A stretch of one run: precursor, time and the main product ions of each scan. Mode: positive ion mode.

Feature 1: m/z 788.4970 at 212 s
high: m/z 603.5389
mid: m/z 59.0604, 184.0747, 397.3040, 398.2942, 398.3099, 771.3948
low: m/z 184.0633, 265.2523, 647.4919

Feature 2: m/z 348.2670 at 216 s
high: m/z 123.1223, 239.2364, 313.2733, 331.0002, 331.2810, 348.2673
mid: m/z 81.0723, 98.9850, 112.0779, 113.0584, 151.0520, 181.1620, 313.2628, 313.2952
low: m/z 67.0529, 155.0893, 306.2852, 331.1614

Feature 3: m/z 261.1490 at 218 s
high: m/z 98.9772, 99.9859, 158.9956, 159.0312, 160.0402, 201.0209, 202.1020, 261.1459
mid: m/z 99.9762, 167.0844

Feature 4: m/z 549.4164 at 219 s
high: m/z 540.9055, 549.4194
mid: m/z 133.0841, 177.1121, 377.1293, 414.7676, 489.2444, 532.2689
low: m/z 89.0593, 181.0851, 199.1293, 204.9752, 221.1404, 265.1590, 271.3102, 309.1899, 317.1029, 317.1303, 341.3449, 385.3758, 406.2506, 489.2722, 503.3002, 532.2300, 532.3896, 541.3849

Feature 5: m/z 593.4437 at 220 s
high: m/z 221.1395, 298.3050, 341.3414, 533.2493, 575.3489, 576.3837, 584.9316
mid: m/z 89.0595, 89.0635, 133.0825, 576.3301

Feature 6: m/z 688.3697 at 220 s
high: m/z 431.2302, 549.2745, 551.2825, 671.3443, 688.3734
mid: m/z 105.0726, 149.0192, 150.0221, 279.1649, 285.1668, 391.2851, 392.2893, 393.3062, 483.1795, 551.3173
low: m/z 167.0342, 245.1020, 280.1540, 281.1589, 298.3428, 391.1909, 391.3029, 393.2833, 413.2015, 503.2860, 511.2369, 511.2611, 671.4902

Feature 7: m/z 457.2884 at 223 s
high: m/z 397.2878, 401.2209, 457.2863
mid: m/z 173.0413, 289.0970, 323.2228, 337.2455, 345.1640
low: m/z 285.1668

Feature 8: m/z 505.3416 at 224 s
high: m/z 496.8767, 505.3363
mid: m/z 59.0631, 89.0595, 133.0645, 133.0845, 177.1114, 221.1444, 243.1591, 265.1646, 341.3383, 362.2249, 392.2811, 470.3528, 488.3669
low: m/z 111.1153, 338.2325, 370.7359, 391.2844

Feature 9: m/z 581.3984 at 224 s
high: m/z 301.1415, 302.1453, 303.1432, 581.3948
mid: m/z 59.0636
low: m/z 191.1501

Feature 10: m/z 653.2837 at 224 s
high: m/z 580.2725, 597.2231, 636.3322, 653.2805
mid: m/z 524.1905, 541.1567, 635.3238, 636.3046
low: m/z 413.2646, 524.2079

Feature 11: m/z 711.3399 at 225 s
high: m/z 711.3419
low: m/z 59.0628, 219.1674

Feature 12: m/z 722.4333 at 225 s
high: m/z 722.4340
mid: m/z 413.2634
low: m/z 88.1114, 291.2206, 413.2818, 532.2968, 607.5475, 705.4442, 705.4736, 705.5004

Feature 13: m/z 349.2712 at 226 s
high: m/z 349.2743
mid: m/z 59.0609, 71.0590, 71.0632, 271.9388, 278.1859, 314.2849, 331.9482
low: m/z 83.0811, 149.0231, 240.2506, 296.9183, 314.9195, 332.2801

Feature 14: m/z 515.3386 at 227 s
high: m/z 515.3414
mid: m/z 125.1021, 125.1132, 237.1205, 357.1600, 414.2774, 497.1241, 497.3003
low: m/z 59.0603, 59.0733, 101.1049, 135.0871, 301.1371, 381.3075, 413.2719, 455.0122, 498.3773, 498.3931

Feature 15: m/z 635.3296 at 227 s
high: m/z 635.3303
mid: m/z 467.1426, 523.1935, 523.2217, 579.2562, 579.2820
low: m/z 163.1080, 203.1498, 205.0442, 215.1408, 219.1767, 223.0573, 243.1647, 271.2023, 335.1810, 335.1924, 361.0839, 361.1060, 573.1133, 575.0494, 575.3541, 618.4111, 618.4407

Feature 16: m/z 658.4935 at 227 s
high: m/z 658.4913
mid: m/z 177.0889, 459.2542
low: m/z 133.0673, 133.0836, 267.1633, 437.2182, 538.3204, 641.4322, 641.4734

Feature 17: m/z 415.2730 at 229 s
high: m/z 415.2730
mid: m/z 119.0855
low: m/z 133.0630, 135.0795, 302.1351, 303.1464, 355.1128, 370.9430, 380.3623, 396.8404, 398.2940, 398.3235, 398.3447, 398.3883

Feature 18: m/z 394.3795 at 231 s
high: m/z 59.0630, 149.0223, 150.0263, 151.0286, 394.3826
mid: m/z 152.0302, 169.0379, 195.1208, 377.2846, 377.3361
low: m/z 170.0447, 281.1638, 282.1711

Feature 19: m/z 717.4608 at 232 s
high: m/z 191.1415, 700.4353, 717.4658
mid: m/z 644.3709, 700.4844
low: m/z 135.0804, 149.0980, 184.0787, 358.3001, 532.2471, 588.3252, 644.3975, 700.3989

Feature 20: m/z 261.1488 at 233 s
high: m/z 98.9744, 99.9760, 159.0009, 159.0416, 160.0000, 201.0269
mid: m/z 59.0690, 97.0998, 123.0846, 138.9631, 140.0008, 141.0096, 141.0365, 159.9938, 160.0420, 174.1013, 200.0215, 201.0629

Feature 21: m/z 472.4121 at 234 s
high: m/z 413.2686, 413.2864, 414.2762
mid: m/z 59.0615, 102.1290, 301.1309, 352.2660, 395.3517, 412.3153, 423.3523, 437.3834
low: m/z 88.1120, 199.1302

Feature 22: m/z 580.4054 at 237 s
high: m/z 184.0721, 301.1404, 302.1437, 563.3736
mid: m/z 119.0846
low: m/z 520.2874, 562.4269

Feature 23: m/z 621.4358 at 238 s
high: m/z 59.0630, 229.1442, 285.1622, 310.2983, 413.2881, 491.3866, 556.2580, 561.2794, 561.3412, 604.3928
mid: m/z 230.2447, 577.2941, 603.4215

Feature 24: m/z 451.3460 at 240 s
high: m/z 59.0626, 451.3472
mid: m/z 392.2860, 434.3648, 434.4064
low: m/z 60.0656, 60.0817, 149.0207, 335.1284, 350.3446, 393.3035, 417.3700, 433.3378, 433.4013

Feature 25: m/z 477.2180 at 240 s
high: m/z 229.0001, 435.1723, 477.2169
mid: m/z 165.0320, 183.0411, 379.0999, 417.1634
low: m/z 147.0146

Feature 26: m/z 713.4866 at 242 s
high: m/z 528.2749, 713.4785
mid: m/z 163.1134, 219.1708, 472.2085
low: m/z 329.2530, 431.1737, 435.3426, 472.1895, 528.3048

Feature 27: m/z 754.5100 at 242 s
high: m/z 754.5164
low: m/z 59.0621, 414.2661, 429.2532

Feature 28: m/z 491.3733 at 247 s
high: m/z 88.1139, 101.1084, 474.3045
mid: m/z 59.0642, 97.0776, 100.1078, 100.1163, 101.0680, 101.0723, 306.1232, 362.1771

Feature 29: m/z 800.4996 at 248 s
high: m/z 800.4976
mid: m/z 391.2802, 392.2885, 393.2835
low: m/z 59.0627, 149.0230, 150.0268, 151.0287, 167.0327, 261.1468, 279.1649, 281.1673, 409.2726, 409.3226, 410.3366, 413.2549, 413.2754, 414.2721

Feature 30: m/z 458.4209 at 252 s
high: m/z 88.1120, 458.4224
mid: m/z 291.2330, 398.3044, 416.3280, 416.3588, 423.3938, 440.4030, 441.3245

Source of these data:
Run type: pooled QC
Title: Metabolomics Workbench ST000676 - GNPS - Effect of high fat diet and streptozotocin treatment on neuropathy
